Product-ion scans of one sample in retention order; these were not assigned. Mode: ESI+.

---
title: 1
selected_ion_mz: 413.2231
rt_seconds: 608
mz: [411.479, 410.476, 411.303, 189.015, 233.092, 272.089, 411.206, 245.061, 135.088, 109.099, 349.189, 206.975, 301.138, 410.173]
intensity: [100, 73, 52, 47, 44, 42, 38, 36, 35, 34, 34, 34, 32, 32]

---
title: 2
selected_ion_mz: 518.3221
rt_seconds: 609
mz: [361.204, 474.316, 226.950, 451.373, 305.129, 473.310, 503.296, 294.935, 166.088, 417.309, 485.786, 482.319, 177.111, 359.206]
intensity: [100, 66, 62, 58, 52, 47, 45, 41, 39, 37, 33, 33, 32, 32]

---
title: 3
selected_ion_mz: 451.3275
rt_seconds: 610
mz: [413.266, 223.127, 201.097, 449.225, 408.776, 414.287, 383.827, 448.189, 448.775, 325.247, 419.248, 449.146, 449.112, 366.153]
intensity: [100, 59, 54, 52, 51, 50, 49, 49, 49, 48, 47, 46, 45, 43]

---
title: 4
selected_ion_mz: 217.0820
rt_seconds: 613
mz: [215.082, 174.103, 142.989]
intensity: [100, 64, 59]

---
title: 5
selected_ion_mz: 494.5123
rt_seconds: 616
mz: [226.953, 492.550, 362.922, 312.325, 491.295, 491.807, 430.901, 453.780, 292.968, 437.229, 270.317, 242.290, 463.280, 426.096]
intensity: [100, 32, 30, 28, 24, 17, 15, 15, 14, 14, 13, 13, 13, 12]

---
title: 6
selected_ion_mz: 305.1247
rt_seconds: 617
mz: [303.103, 303.140, 266.929, 238.911, 158.969, 303.167, 301.129, 237.145, 238.956, 260.913, 263.894, 242.110, 291.210, 170.966]
intensity: [100, 68, 56, 52, 48, 43, 40, 35, 34, 34, 33, 32, 32, 30]

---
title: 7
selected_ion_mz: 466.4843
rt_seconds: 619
mz: [463.278, 427.279, 398.257, 464.286, 352.803, 375.855, 162.940, 148.000, 463.776, 428.284, 276.937, 427.368, 397.305, 322.266]
intensity: [100, 67, 53, 50, 47, 45, 42, 41, 40, 39, 38, 38, 37, 36]

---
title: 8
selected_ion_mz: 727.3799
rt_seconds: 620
mz: [226.954, 184.888, 524.818, 252.958, 284.911, 469.921, 186.073, 134.094, 387.142, 235.164, 214.113, 320.849, 243.903, 252.876]
intensity: [100, 82, 72, 58, 56, 56, 55, 54, 54, 51, 49, 46, 45, 45]

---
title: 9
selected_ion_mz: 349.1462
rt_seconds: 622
mz: [347.161, 347.129, 318.153, 347.300, 212.950, 141.129, 191.070, 305.236, 158.964, 349.144, 265.965, 267.859, 142.126, 260.890]
intensity: [100, 69, 44, 44, 42, 41, 39, 39, 38, 38, 37, 37, 36, 36]

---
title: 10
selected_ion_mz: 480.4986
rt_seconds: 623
mz: [413.268, 433.000, 242.286, 478.229, 141.164, 218.032, 412.192, 290.195, 441.296, 456.273, 284.290, 211.046, 228.266, 472.715]
intensity: [100, 86, 85, 85, 78, 78, 78, 77, 75, 74, 69, 68, 68, 68]

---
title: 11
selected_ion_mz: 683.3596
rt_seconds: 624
mz: [388.854, 230.112, 559.324, 680.435, 247.208, 291.060, 431.936, 515.929, 429.104, 321.937, 607.733, 151.029, 243.130, 362.921]
intensity: [100, 91, 91, 91, 86, 84, 84, 82, 79, 77, 77, 75, 74, 74]

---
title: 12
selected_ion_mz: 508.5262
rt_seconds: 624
mz: [437.226, 505.334, 97.032, 234.898, 306.900, 240.278, 460.730, 471.734, 441.310, 226.948, 449.156, 223.098, 439.120, 438.220]
intensity: [100, 67, 65, 65, 65, 64, 61, 60, 59, 56, 55, 53, 53, 52]

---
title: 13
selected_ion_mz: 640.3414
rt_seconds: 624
mz: [226.952, 229.157, 283.266, 569.309, 555.378, 218.962, 135.003, 217.111, 95.083, 469.911, 638.332, 638.459, 375.191, 439.004]
intensity: [100, 93, 93, 93, 83, 80, 77, 75, 65, 65, 65, 62, 59, 59]

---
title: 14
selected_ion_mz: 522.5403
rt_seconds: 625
mz: [520.586, 320.868, 184.886, 455.288, 226.951, 270.317, 496.815, 195.062, 249.171, 505.504, 133.084, 395.162, 456.833, 446.029]
intensity: [100, 66, 65, 62, 61, 57, 52, 50, 44, 43, 42, 40, 40, 39]

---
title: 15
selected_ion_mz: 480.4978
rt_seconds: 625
mz: [441.306, 256.267, 442.301, 207.016, 243.938, 381.167, 477.491, 478.775, 478.235, 410.764, 476.422, 254.279, 413.244, 228.274]
intensity: [100, 53, 53, 52, 51, 49, 47, 46, 45, 44, 42, 40, 40, 39]

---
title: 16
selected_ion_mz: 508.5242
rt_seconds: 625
mz: [256.305, 438.232, 247.096, 339.157, 159.966, 259.106, 311.301, 158.964, 226.964, 439.251, 471.812, 363.794, 371.098, 471.782]
intensity: [100, 82, 73, 70, 64, 63, 63, 61, 61, 60, 60, 58, 58, 58]

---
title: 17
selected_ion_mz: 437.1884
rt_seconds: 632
mz: [320.867, 252.870, 434.752, 435.208, 184.889, 144.111, 128.954, 190.902, 303.152, 390.841, 333.244, 371.144, 197.152, 175.014]
intensity: [100, 63, 44, 44, 43, 38, 37, 36, 36, 35, 33, 33, 32, 31]

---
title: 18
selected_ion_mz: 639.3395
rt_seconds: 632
mz: [226.957, 636.406, 569.310, 430.924, 283.263, 497.257, 357.237, 552.828, 277.293, 160.966, 226.882, 331.221, 505.227, 570.275]
intensity: [100, 55, 53, 50, 42, 41, 40, 40, 39, 38, 38, 38, 38, 38]

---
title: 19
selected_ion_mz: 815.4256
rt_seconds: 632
mz: [226.951, 813.466, 456.832, 389.866, 226.984, 610.909, 294.949, 677.797, 227.959, 436.941, 88.048, 313.276, 442.307, 678.886]
intensity: [100, 93, 78, 70, 67, 65, 64, 62, 60, 59, 57, 56, 56, 56]

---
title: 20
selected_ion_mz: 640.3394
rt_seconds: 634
mz: [226.948, 569.326, 469.238, 620.668, 150.130, 232.986, 283.267, 368.965, 199.090, 336.800, 441.295, 573.416, 574.365, 158.963]
intensity: [100, 98, 92, 83, 79, 77, 77, 73, 70, 70, 70, 70, 70, 68]

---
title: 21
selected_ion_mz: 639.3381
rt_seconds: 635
mz: [569.317, 283.264, 149.132, 158.967, 553.304, 573.831, 473.269, 294.936, 230.034, 545.810, 288.948, 368.037, 419.251, 430.909]
intensity: [100, 87, 81, 77, 70, 62, 58, 55, 52, 52, 50, 46, 43, 43]

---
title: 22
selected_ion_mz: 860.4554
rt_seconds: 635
mz: [441.298, 442.304, 522.594, 226.951, 443.300, 548.822, 523.591, 431.312, 362.926, 796.778, 129.985, 386.651, 431.903, 660.961]
intensity: [100, 49, 23, 19, 12, 10, 9, 9, 8, 8, 7, 7, 7, 7]

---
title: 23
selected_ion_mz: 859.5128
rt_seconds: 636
mz: [441.296, 442.301, 522.599, 226.954, 158.962, 523.598, 444.306, 515.895, 443.304, 213.103, 325.212, 375.260, 720.729, 857.572]
intensity: [100, 38, 19, 18, 8, 7, 6, 6, 6, 6, 5, 5, 5, 5]

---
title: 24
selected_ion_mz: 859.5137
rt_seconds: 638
mz: [441.298, 442.302, 443.304, 226.953, 158.965, 362.928]
intensity: [100, 37, 11, 6, 5, 4]

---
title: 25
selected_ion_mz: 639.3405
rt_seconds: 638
mz: [283.265, 363.929, 569.326, 636.463, 200.959, 635.304, 286.303, 320.863, 437.908, 438.199, 543.456, 559.366, 600.826, 231.107]
intensity: [100, 77, 73, 65, 59, 59, 58, 57, 55, 55, 55, 55, 54, 53]

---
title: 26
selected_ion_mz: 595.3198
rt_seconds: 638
mz: [525.286, 252.873, 456.834, 592.456, 158.969, 507.334, 337.918, 430.913, 175.959, 529.308, 593.294, 283.123, 396.012, 155.069]
intensity: [100, 96, 75, 74, 67, 63, 61, 58, 49, 49, 49, 47, 47, 46]

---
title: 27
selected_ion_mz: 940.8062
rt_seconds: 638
mz: [522.599, 523.599, 226.954, 430.913, 498.895, 294.954, 566.917, 808.999, 133.084, 270.958, 508.579, 320.852, 520.579, 888.765]
intensity: [100, 49, 37, 18, 13, 11, 11, 10, 10, 9, 9, 8, 8, 8]

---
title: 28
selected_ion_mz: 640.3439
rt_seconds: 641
mz: [553.301, 637.393, 569.305, 571.317, 397.863, 323.978, 129.992, 233.013, 404.912, 439.274, 159.971, 369.894, 439.149, 498.905]
intensity: [100, 79, 70, 55, 53, 52, 51, 48, 46, 46, 45, 44, 44, 42]

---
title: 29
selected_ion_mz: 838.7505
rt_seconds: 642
mz: [226.953, 566.888, 702.869, 362.923, 634.878, 430.914, 771.494, 835.396, 583.750, 773.535, 145.961, 334.820, 772.517, 227.957]
intensity: [100, 32, 28, 24, 19, 17, 13, 11, 11, 11, 10, 10, 10, 10]

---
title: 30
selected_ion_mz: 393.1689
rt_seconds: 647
mz: [391.195, 265.970, 157.045, 323.065, 145.104, 256.878, 346.784, 192.078, 390.373, 106.093, 345.100, 391.321, 282.313, 391.290]
intensity: [100, 60, 59, 57, 55, 52, 52, 51, 51, 47, 45, 45, 44, 44]

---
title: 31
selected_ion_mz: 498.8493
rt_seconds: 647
mz: [226.952, 495.566, 362.926, 496.571, 497.312, 497.260, 158.963, 452.477, 227.961, 496.333, 441.301, 340.362, 173.085, 464.779]
intensity: [100, 22, 18, 12, 11, 11, 11, 10, 10, 8, 7, 6, 6, 6]

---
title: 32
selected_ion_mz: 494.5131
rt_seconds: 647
mz: [226.951, 492.299, 453.782, 312.323, 492.554, 455.308, 188.878, 158.963, 363.796, 427.293, 489.806, 289.784, 469.807, 254.294]
intensity: [100, 23, 23, 19, 17, 16, 14, 14, 14, 13, 13, 12, 12, 12]

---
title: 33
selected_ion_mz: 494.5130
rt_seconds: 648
mz: [226.951, 492.558, 492.797, 362.931, 294.938, 491.325, 491.287, 492.282, 452.481, 492.312, 470.808, 413.315, 170.838, 492.496]
intensity: [100, 19, 15, 12, 11, 10, 10, 8, 8, 8, 7, 7, 7, 7]

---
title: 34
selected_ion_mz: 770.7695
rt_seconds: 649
mz: [226.951, 634.874, 702.857, 362.924, 430.915, 566.881, 498.896, 227.959, 294.936, 441.293, 158.964, 363.940, 296.948, 767.538]
intensity: [100, 47, 42, 38, 32, 31, 30, 28, 22, 22, 17, 14, 14, 13]

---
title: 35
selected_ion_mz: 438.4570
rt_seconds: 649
mz: [371.160, 252.878, 371.257, 320.876, 357.146, 214.249, 315.154, 419.210, 169.053, 371.188, 147.886, 372.155, 291.239, 200.099]
intensity: [100, 75, 73, 72, 68, 67, 65, 65, 63, 63, 57, 56, 55, 53]

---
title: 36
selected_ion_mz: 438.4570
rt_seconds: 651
mz: [265.970, 325.161, 436.708, 215.255, 158.966, 260.083, 316.118, 301.095, 397.232, 232.980, 107.073, 356.669, 315.145, 351.174]
intensity: [100, 62, 57, 53, 51, 49, 49, 48, 47, 46, 45, 45, 44, 44]

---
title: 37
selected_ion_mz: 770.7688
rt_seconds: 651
mz: [226.952, 430.914, 362.926, 158.965, 498.901, 566.891, 634.874, 149.033, 294.942, 197.974, 496.854, 354.977, 227.954, 767.514]
intensity: [100, 64, 51, 44, 39, 34, 28, 21, 21, 17, 16, 15, 15, 15]

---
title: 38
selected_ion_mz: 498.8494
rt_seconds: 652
mz: [226.952, 496.569, 158.965, 495.568, 362.921, 441.293, 455.309, 452.482, 175.015, 497.242, 187.061, 430.916, 201.159, 453.494]
intensity: [100, 31, 31, 28, 26, 17, 17, 17, 16, 15, 12, 12, 12, 12]

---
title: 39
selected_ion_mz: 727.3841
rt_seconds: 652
mz: [320.860, 270.973, 252.872, 322.882, 592.823, 686.444, 685.427, 184.893, 653.959, 723.499, 305.165, 242.927, 374.889, 593.811]
intensity: [100, 99, 93, 89, 88, 88, 80, 76, 76, 73, 72, 69, 68, 67]

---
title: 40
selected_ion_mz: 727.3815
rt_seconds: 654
mz: [252.876, 685.431, 686.437, 158.962, 725.491, 488.808, 430.916, 723.423, 226.954, 285.773, 525.294, 420.347, 657.365, 379.860]
intensity: [100, 71, 68, 49, 42, 41, 37, 37, 35, 35, 35, 35, 35, 34]

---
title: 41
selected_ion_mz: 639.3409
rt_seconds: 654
mz: [283.261, 226.952, 310.005, 636.484, 569.310, 636.888, 265.968, 336.945, 253.879, 365.144, 287.191, 635.438, 401.916, 228.879]
intensity: [100, 62, 54, 50, 49, 46, 44, 36, 35, 35, 34, 34, 33, 32]

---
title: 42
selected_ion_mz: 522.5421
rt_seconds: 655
mz: [520.578, 455.309, 388.848, 270.319, 320.863, 441.290, 455.252, 271.321, 184.887, 350.338, 252.877, 520.399, 467.855, 519.408]
intensity: [100, 74, 67, 53, 41, 40, 37, 36, 35, 31, 30, 25, 24, 24]

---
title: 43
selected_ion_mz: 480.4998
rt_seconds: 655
mz: [441.294, 442.299, 478.529, 153.053, 253.134, 158.970, 149.093, 137.138, 311.198, 331.188, 413.271, 464.521, 377.012, 446.300]
intensity: [100, 26, 10, 10, 9, 9, 8, 8, 8, 8, 8, 8, 8, 8]

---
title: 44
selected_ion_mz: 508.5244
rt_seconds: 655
mz: [441.297, 437.236, 256.260, 506.292, 505.339, 506.564, 189.023, 284.300, 421.246, 443.310, 442.297, 371.162, 158.963, 257.262]
intensity: [100, 78, 71, 67, 53, 46, 43, 43, 42, 41, 40, 36, 33, 33]

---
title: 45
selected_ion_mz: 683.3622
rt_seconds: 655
mz: [408.121, 450.446, 363.933, 107.965, 418.168, 543.158, 447.928, 305.167, 476.959, 529.046, 596.394, 597.396, 158.967, 420.873]
intensity: [100, 100, 97, 90, 86, 81, 78, 76, 76, 74, 74, 72, 69, 69]

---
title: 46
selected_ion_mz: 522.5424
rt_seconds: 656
mz: [455.311, 520.577, 270.315, 456.311, 388.852, 503.310, 330.837, 389.858, 252.870, 456.836, 485.796, 442.305, 320.863, 220.941]
intensity: [100, 79, 50, 45, 43, 21, 19, 18, 17, 17, 17, 15, 15, 14]

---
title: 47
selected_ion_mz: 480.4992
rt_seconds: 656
mz: [441.297, 442.306, 413.281, 474.285, 477.308, 282.282, 295.886, 243.951, 345.221, 478.520, 315.152, 413.258, 242.285, 439.470]
intensity: [100, 31, 17, 13, 10, 9, 9, 9, 9, 9, 8, 8, 8, 8]

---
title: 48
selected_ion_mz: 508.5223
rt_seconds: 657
mz: [441.296, 437.242, 442.298, 256.260, 422.218, 284.294, 506.549, 244.976, 439.236, 270.317, 441.347, 301.232, 421.219, 350.022]
intensity: [100, 46, 41, 35, 31, 29, 28, 27, 27, 26, 26, 25, 25, 23]

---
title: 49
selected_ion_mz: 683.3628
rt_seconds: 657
mz: [265.964, 226.952, 437.274, 430.927, 562.843, 499.238, 438.827, 277.204, 650.910, 291.888, 551.037, 676.459, 267.158, 383.881]
intensity: [100, 92, 75, 63, 59, 58, 55, 54, 54, 53, 51, 49, 48, 48]

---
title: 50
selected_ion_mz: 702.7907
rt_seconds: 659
mz: [430.915, 566.883, 362.925, 226.953, 158.964, 498.902, 271.081, 431.916, 432.925, 567.885, 469.927, 634.866, 252.872, 499.897]
intensity: [100, 61, 53, 45, 31, 26, 15, 10, 10, 10, 9, 9, 8, 8]

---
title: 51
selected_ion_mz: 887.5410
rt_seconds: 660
mz: [455.313, 226.954, 158.963, 457.264, 456.318, 441.292, 265.954, 566.888, 265.976, 885.339, 770.845, 362.931, 567.789, 600.904]
intensity: [100, 24, 21, 13, 12, 11, 10, 10, 10, 10, 9, 9, 8, 8]

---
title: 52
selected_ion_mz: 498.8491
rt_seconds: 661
mz: [226.952, 455.318, 362.927, 456.323, 495.570, 158.963, 457.326, 496.568, 90.974, 363.926, 158.099, 289.094, 312.355, 441.305]
intensity: [100, 56, 26, 22, 22, 17, 16, 16, 14, 9, 9, 9, 9, 8]

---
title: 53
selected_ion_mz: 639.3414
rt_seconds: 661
mz: [569.314, 158.967, 136.111, 460.205, 274.920, 283.261, 469.924, 197.972, 312.303, 407.427, 627.190, 339.369, 566.879, 363.933]
intensity: [100, 69, 53, 51, 49, 47, 47, 45, 44, 43, 43, 42, 42, 41]

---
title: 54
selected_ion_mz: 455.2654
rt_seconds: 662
mz: [453.221, 320.865, 184.889, 442.383, 453.246, 340.186, 330.175, 453.317, 315.158, 388.847, 352.279, 317.914, 316.157, 452.298]
intensity: [100, 93, 78, 67, 65, 64, 61, 55, 54, 48, 47, 45, 44, 44]

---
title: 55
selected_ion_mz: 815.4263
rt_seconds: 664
mz: [200.951, 226.953, 702.862, 268.848, 362.953, 812.480, 386.196, 259.095, 813.688, 811.759, 320.868, 362.926, 779.404, 479.107]
intensity: [100, 91, 79, 74, 72, 72, 71, 62, 62, 61, 59, 58, 58, 55]

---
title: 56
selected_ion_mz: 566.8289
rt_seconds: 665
mz: [362.925, 226.950, 158.964, 294.938, 430.907, 431.925, 363.922, 433.245, 296.330, 564.604, 162.015, 547.343, 301.169, 265.965]
intensity: [100, 69, 45, 42, 41, 15, 13, 12, 12, 12, 11, 11, 11, 10]

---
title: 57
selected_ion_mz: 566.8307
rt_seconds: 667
mz: [362.923, 226.949, 430.910, 158.965, 294.941, 432.926, 521.595, 563.865, 294.698, 197.979, 364.945, 134.070, 165.122, 203.122]
intensity: [100, 69, 55, 28, 22, 17, 12, 11, 11, 10, 10, 9, 9, 9]

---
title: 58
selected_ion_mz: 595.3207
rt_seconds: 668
mz: [525.286, 362.929, 592.406, 184.890, 320.858, 526.289, 593.380, 226.952, 591.830, 311.303, 538.627, 173.077, 514.008, 247.198]
intensity: [100, 98, 80, 61, 58, 58, 54, 51, 50, 46, 45, 42, 42, 41]

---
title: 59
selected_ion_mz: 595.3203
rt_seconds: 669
mz: [525.285, 226.952, 362.927, 388.851, 320.864, 592.458, 430.918, 526.289, 228.097, 493.023, 528.875, 173.080, 422.487, 317.148]
intensity: [100, 85, 54, 50, 46, 32, 28, 25, 22, 22, 22, 20, 20, 20]

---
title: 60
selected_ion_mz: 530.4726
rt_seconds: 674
mz: [226.950, 528.541, 485.777, 473.345, 252.871, 265.962, 508.617, 229.057, 411.326, 528.357, 430.905, 502.492, 242.943, 527.567]
intensity: [100, 35, 32, 29, 26, 24, 24, 24, 24, 24, 23, 23, 23, 23]

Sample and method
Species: Cyanobacteria
Mass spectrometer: maXis
Preparation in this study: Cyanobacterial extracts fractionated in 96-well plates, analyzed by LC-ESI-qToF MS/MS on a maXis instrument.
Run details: method: LC-ESI-qToF MS/MS, maXis
Study: Cyanobacteria
MassIVE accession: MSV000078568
